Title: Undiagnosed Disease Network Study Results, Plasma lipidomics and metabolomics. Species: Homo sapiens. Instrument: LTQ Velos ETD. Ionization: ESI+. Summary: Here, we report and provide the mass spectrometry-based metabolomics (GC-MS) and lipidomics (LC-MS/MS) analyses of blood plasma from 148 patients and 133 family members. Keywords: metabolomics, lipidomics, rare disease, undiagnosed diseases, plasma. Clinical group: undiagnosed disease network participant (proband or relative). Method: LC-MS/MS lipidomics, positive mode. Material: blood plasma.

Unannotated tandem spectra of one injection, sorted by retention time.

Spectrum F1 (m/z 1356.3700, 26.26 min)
(431.042,100)
(357.052,77)
(430.121,64)
(355.050,55)
(356.050,55)
(429.066,46)
(433.021,44)
(432.107,41)
(341.060,32)
(341.972,32)
(343.006,32)
(358.147,29)
(359.066,25)
(505.137,25)
(326.972,24)
(506.127,24)
(344.109,22)
(281.942,22)
(283.107,20)
(503.040,18)
(281.035,18)
(504.199,15)
(507.087,14)
(327.964,13)
(1323.306,10)
(345.094,9)
(325.088,8)
(434.000,8)

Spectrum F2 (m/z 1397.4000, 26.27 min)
(1397.401,100)
(1311.214,75)
(1352.227,72)
(1384.024,65)
(1309.234,64)
(1175.918,60)
(1354.168,55)
(1073.849,50)
(998.961,47)
(899.711,47)
(1368.540,47)
(1145.945,41)
(1380.066,37)
(1270.144,34)
(1336.777,33)
(1146.882,32)
(1099.046,32)
(1090.875,32)
(499.780,31)
(1028.861,31)
(1378.163,30)
(1355.299,28)
(415.006,28)
(706.772,27)
(403.125,27)
(1331.429,27)
(530.483,25)
(1168.947,24)

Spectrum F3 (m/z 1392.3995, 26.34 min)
(1332.238,100)
(1362.438,74)
(1207.692,71)
(1334.217,69)
(1309.894,54)
(1144.270,52)
(1330.349,50)
(1057.226,45)
(1059.119,43)
(1265.550,40)
(1338.475,39)
(605.420,38)
(1376.269,36)
(1020.600,36)
(1344.299,33)
(1067.786,29)
(1337.546,28)
(985.982,25)
(1352.200,24)
(1321.257,24)
(1206.129,24)
(834.564,24)
(713.683,23)
(1302.297,23)
(916.654,22)
(1377.115,22)
(995.810,22)
(1045.710,21)

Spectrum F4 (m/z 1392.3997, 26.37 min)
(1374.929,100)
(747.484,57)
(1262.977,44)
(1384.406,43)
(1336.281,28)
(1359.039,27)
(1350.044,26)
(1114.718,23)
(1382.315,21)
(306.976,21)
(1044.555,19)
(1376.998,19)
(1327.222,19)
(1355.228,19)
(343.965,17)
(1261.139,17)
(1315.054,17)
(1332.921,16)
(1052.154,15)
(1349.051,15)
(1335.245,15)
(932.540,13)
(1347.145,13)
(1216.091,13)
(729.516,12)
(1207.228,12)
(1332.155,12)
(534.531,11)

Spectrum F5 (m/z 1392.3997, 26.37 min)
(1374.514,100)
(1270.499,90)
(796.031,74)
(1373.779,50)
(1372.280,48)
(1341.214,48)
(1375.124,46)
(1362.114,44)
(1333.613,44)
(514.276,41)
(1276.461,41)
(1335.491,39)
(1345.006,38)
(1158.351,32)
(1160.105,28)
(1095.014,26)
(387.328,24)
(1318.120,23)
(1308.072,22)
(1360.313,22)
(1224.157,22)
(1350.736,21)
(1278.879,21)
(1023.587,21)
(955.711,21)
(939.679,20)
(1325.545,16)
(1355.118,16)

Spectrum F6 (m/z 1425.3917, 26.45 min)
(281.051,100)
(341.018,78)
(221.085,75)
(149.045,56)
(225.043,51)
(355.070,49)
(299.062,43)
(147.065,37)
(266.999,31)
(285.009,30)
(207.033,29)
(359.029,26)
(342.018,19)
(400.986,17)
(356.070,15)
(326.967,15)
(222.083,14)
(324.985,14)
(282.051,13)
(239.097,13)
(415.035,12)
(344.979,12)
(300.065,11)
(209.011,9)
(117.967,8)
(438.671,7)
(496.242,7)
(600.602,7)

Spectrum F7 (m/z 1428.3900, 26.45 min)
(281.051,100)
(221.085,87)
(149.045,76)
(341.018,68)
(225.043,54)
(147.066,47)
(207.033,45)
(355.070,40)
(299.062,38)
(283.049,34)
(342.018,33)
(266.999,32)
(282.051,30)
(222.085,29)
(343.016,29)
(285.010,26)
(359.029,25)
(357.069,24)
(356.072,22)
(223.081,19)
(239.095,17)
(400.983,16)
(301.060,15)
(226.043,15)
(300.063,15)
(361.027,14)
(227.039,14)
(208.032,14)

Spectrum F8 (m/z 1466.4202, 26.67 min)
(1378.216,100)
(1414.600,61)
(1399.045,38)
(924.837,35)
(1160.759,34)
(1449.655,32)
(1410.571,31)
(1400.142,27)
(1426.372,25)
(1455.108,23)
(885.088,21)
(1437.144,21)
(1082.946,20)
(1401.774,19)
(1155.284,19)
(1376.866,16)
(1417.552,16)
(1295.154,13)
(916.663,13)
(994.716,10)
(1436.107,9)
(536.439,9)
(940.468,6)

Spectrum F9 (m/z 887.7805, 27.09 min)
(870.749,100)
(887.776,76)
(869.649,54)
(868.878,25)
(589.517,12)
(565.596,11)
(601.522,11)
(587.279,10)
(855.798,10)
(605.389,9)
(591.594,9)
(600.455,9)
(590.570,9)
(557.561,7)
(588.504,7)
(592.515,6)
(816.029,6)
(811.678,6)
(563.392,5)
(645.230,5)
(576.415,5)
(531.615,5)
(579.662,5)
(757.622,5)
(564.433,5)
(503.488,5)
(598.651,5)
(566.518,4)

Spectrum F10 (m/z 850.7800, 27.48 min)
(551.460,100)
(550.500,92)
(577.478,69)
(576.492,54)
(605.494,35)
(549.536,32)
(579.477,31)
(578.499,26)
(604.475,26)
(833.733,25)
(552.469,19)
(553.461,16)
(575.431,15)
(603.490,7)
(833.090,4)

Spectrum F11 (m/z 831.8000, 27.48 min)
(572.457,100)
(571.495,88)
(524.406,34)
(525.403,33)
(570.468,27)
(523.389,13)
(575.371,10)
(814.685,10)
(549.438,8)
(603.434,6)
(813.662,4)
(577.484,3)

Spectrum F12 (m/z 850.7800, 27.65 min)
(577.445,100)
(576.463,82)
(553.464,71)
(552.483,70)
(551.463,42)
(575.483,24)
(550.478,18)
(833.702,13)
(579.447,10)
(578.458,10)
(549.421,9)
(605.495,9)
(604.480,7)
(815.656,3)
(548.526,3)

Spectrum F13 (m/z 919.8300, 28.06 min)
(901.868,100)
(902.729,77)
(620.487,56)
(619.476,45)
(605.554,35)
(632.496,34)
(618.560,33)
(603.423,30)
(859.734,30)
(631.447,29)
(884.923,26)
(900.857,26)
(593.478,25)
(604.334,22)
(621.494,21)
(861.694,21)
(637.309,18)
(617.543,17)
(635.403,16)
(630.479,15)
(845.421,14)
(734.448,13)
(579.486,12)
(606.669,12)
(581.462,12)
(887.591,11)
(577.479,11)
(883.621,11)

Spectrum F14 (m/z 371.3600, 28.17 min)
(244.149,100)
(260.181,71)
(288.202,70)
(258.152,68)
(274.185,59)
(243.131,50)
(216.126,47)
(259.163,38)
(161.037,38)
(230.129,38)
(204.113,35)
(234.137,35)
(215.107,34)
(190.081,33)
(162.048,32)
(189.095,32)
(135.031,32)
(314.232,31)
(147.012,30)
(203.078,29)
(248.163,26)
(245.190,25)
(229.166,25)
(257.176,25)
(176.066,24)
(149.055,24)
(233.131,23)
(175.076,23)

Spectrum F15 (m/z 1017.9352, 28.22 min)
(369.227,100)
(649.482,52)
(647.480,24)
(493.354,7)
(565.464,6)
(729.649,4)
(737.609,3)
(259.153,2)
(661.548,2)
(243.091,2)
(287.121,2)

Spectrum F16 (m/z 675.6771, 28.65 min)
(306.249,100)
(305.246,65)
(307.252,51)
(370.355,44)
(371.358,22)
(109.101,18)
(369.353,16)
(280.837,15)
(505.388,14)
(249.087,14)
(469.409,14)
(348.330,14)
(121.102,13)
(103.851,13)
(343.714,13)
(518.789,13)
(395.027,12)
(613.078,12)
(530.114,12)
(135.141,12)
(282.739,11)
(97.078,11)
(97.075,10)

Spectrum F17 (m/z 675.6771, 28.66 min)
(675.682,100)
(306.216,92)
(305.185,61)
(657.566,45)
(307.302,35)
(369.394,25)
(658.567,15)
(617.434,9)
(619.374,8)
(370.450,6)
(615.621,5)
(659.546,4)
(405.367,3)
(563.296,3)
(588.489,3)
(587.400,3)
(643.579,2)
(611.680,2)
(639.664,2)
(591.401,2)
(666.768,2)

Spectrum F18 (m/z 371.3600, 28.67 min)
(244.177,100)
(260.216,68)
(274.227,65)
(288.228,60)
(258.195,60)
(243.186,48)
(216.136,45)
(161.076,38)
(234.176,37)
(230.164,36)
(204.167,34)
(135.064,34)
(190.134,33)
(162.061,33)
(259.224,32)
(215.121,30)
(147.084,30)
(149.074,29)
(314.249,29)
(189.122,27)
(248.224,27)
(203.146,27)
(175.117,27)
(257.200,26)
(176.099,25)
(220.168,25)
(148.064,22)
(136.051,22)

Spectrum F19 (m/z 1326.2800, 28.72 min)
(1308.372,100)
(1292.537,60)
(1266.450,49)
(1262.944,49)
(1226.289,45)
(1067.428,44)
(1289.965,41)
(1296.059,37)
(954.211,32)
(1284.845,29)
(1310.278,28)
(1276.450,27)
(1006.348,27)
(1294.150,26)
(1280.268,25)
(429.401,25)
(928.659,24)
(1299.283,24)
(959.596,23)
(1275.657,23)
(1207.045,23)
(1054.640,22)
(439.693,22)
(1271.103,21)
(689.674,21)
(1196.404,20)
(1291.002,20)
(818.820,20)

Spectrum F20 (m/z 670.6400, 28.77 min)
(652.702,100)
(303.190,94)
(370.326,80)
(653.449,79)
(371.345,34)
(594.206,32)
(612.282,31)
(651.991,28)
(283.253,26)
(582.264,23)
(635.351,21)
(610.424,19)
(616.996,16)
(551.081,16)
(654.360,15)
(565.309,15)
(555.313,15)
(443.304,15)
(636.364,14)
(597.052,14)
(414.272,13)
(648.917,12)
(273.004,12)
(154.061,11)
(449.298,10)
(483.491,10)
(609.549,10)
(269.222,10)

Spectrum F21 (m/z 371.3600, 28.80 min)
(244.155,100)
(260.171,71)
(258.196,70)
(288.200,69)
(274.213,52)
(234.187,48)
(243.136,47)
(216.123,46)
(259.148,44)
(161.038,41)
(162.046,40)
(204.092,38)
(190.089,37)
(230.125,35)
(189.105,35)
(176.035,34)
(149.036,32)
(245.165,31)
(134.994,31)
(148.037,30)
(163.147,28)
(215.096,28)
(217.107,27)
(203.073,27)
(147.017,26)
(261.188,26)
(248.188,26)
(205.196,26)

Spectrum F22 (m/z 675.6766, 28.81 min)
(306.212,100)
(305.234,65)
(675.682,64)
(657.528,45)
(369.294,43)
(307.283,34)
(619.300,14)
(658.697,9)
(643.583,8)
(615.621,7)
(587.521,5)
(629.575,5)
(617.380,5)
(659.627,4)
(630.811,4)
(370.332,4)
(601.497,3)
(546.422,3)
(196.162,3)
(308.234,3)
(427.356,2)
(203.108,2)
(331.219,2)
(184.101,2)
(641.488,2)
(506.608,2)
(599.135,2)
(349.373,2)

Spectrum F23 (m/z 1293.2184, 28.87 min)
(1275.129,100)
(1274.189,44)
(1233.065,33)
(1041.565,27)
(1039.610,23)
(1219.159,18)
(1231.010,18)
(1234.115,17)
(1248.331,15)
(1262.987,14)
(1275.987,14)
(1237.283,13)
(1059.743,11)
(1205.114,10)
(1082.052,10)
(1083.779,9)
(1258.315,9)
(1081.358,9)
(1186.872,9)
(1192.906,8)
(1235.309,8)
(1206.072,8)
(1177.060,8)
(1265.236,8)
(1115.686,8)
(1076.645,8)
(1174.988,7)
(1251.328,7)

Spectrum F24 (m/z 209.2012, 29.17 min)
(191.028,100)
(149.004,82)
(182.162,45)
(139.073,39)
(167.081,36)
(100.127,15)
(153.187,11)
(166.172,10)
(181.218,9)
(163.129,8)
(177.144,8)
(135.028,8)
(173.077,8)
(165.096,7)
(83.078,7)
(151.154,7)
(152.045,6)
(97.037,5)
(192.053,5)
(123.940,4)
(109.052,4)
(115.997,4)
(138.167,4)
(113.067,3)
(110.132,2)

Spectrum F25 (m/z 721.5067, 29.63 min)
(703.564,100)
(702.598,59)
(704.602,58)
(661.489,33)
(663.600,24)
(685.534,16)
(689.422,15)
(591.285,14)
(660.673,11)
(633.315,10)
(590.031,10)
(253.156,10)
(713.612,9)
(648.158,8)
(409.445,8)
(712.851,8)
(411.136,8)
(445.233,8)
(443.192,8)
(686.481,8)
(493.430,7)
(372.162,7)
(674.738,7)
(466.411,7)
(325.371,7)
(369.225,7)
(575.336,7)
(499.515,7)

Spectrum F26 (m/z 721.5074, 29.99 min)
(703.796,100)
(702.948,64)
(661.557,42)
(663.651,40)
(704.650,34)
(633.628,24)
(662.756,22)
(686.335,17)
(685.574,16)
(591.249,15)
(660.784,15)
(634.563,14)
(325.340,13)
(575.465,12)
(607.712,11)
(705.330,11)
(677.537,10)
(643.485,10)
(603.655,10)
(395.187,10)
(664.740,9)
(595.168,9)
(401.188,9)
(647.237,9)
(181.008,9)
(313.362,9)
(687.530,8)
(629.568,8)

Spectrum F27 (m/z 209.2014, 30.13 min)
(191.022,100)
(148.988,77)
(167.071,46)
(182.160,42)
(139.037,27)
(153.096,13)
(152.154,11)
(151.060,9)
(149.882,9)
(192.036,8)
(163.183,7)
(110.075,5)
(166.176,5)
(124.007,5)
(173.114,5)
(140.060,3)
(167.901,3)
(177.160,3)
(107.124,3)
(123.080,3)
(109.137,3)
(177.827,3)
(138.180,2)

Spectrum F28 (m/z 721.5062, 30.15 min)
(703.584,100)
(702.721,67)
(704.573,36)
(661.313,31)
(663.337,25)
(633.354,23)
(660.352,18)
(662.441,16)
(685.529,15)
(647.522,12)
(689.578,11)
(591.366,10)
(677.464,9)
(297.227,7)
(575.193,7)
(533.415,7)
(475.271,7)
(443.196,7)
(593.426,7)
(676.658,7)
(385.130,7)
(343.181,7)
(606.422,6)
(311.261,6)
(237.136,6)
(598.723,6)
(699.198,6)
(675.056,6)

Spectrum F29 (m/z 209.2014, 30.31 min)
(190.972,100)
(148.939,85)
(182.229,58)
(167.076,40)
(139.047,35)
(191.968,15)
(153.067,14)
(152.079,12)
(173.106,10)
(150.943,8)
(163.006,8)
(123.090,4)
(165.176,4)
(134.981,3)
(116.087,3)

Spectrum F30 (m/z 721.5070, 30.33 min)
(703.562,100)
(702.686,73)
(661.501,54)
(704.457,27)
(663.536,27)
(633.379,23)
(689.387,19)
(660.497,17)
(647.344,15)
(675.858,15)
(658.457,14)
(591.385,14)
(634.736,13)
(685.511,13)
(609.437,13)
(676.616,12)
(636.483,11)
(594.253,11)
(351.053,10)
(270.912,10)
(603.373,10)
(659.514,10)
(325.162,10)
(373.115,9)
(533.389,9)
(619.459,9)
(388.143,9)
(693.262,9)
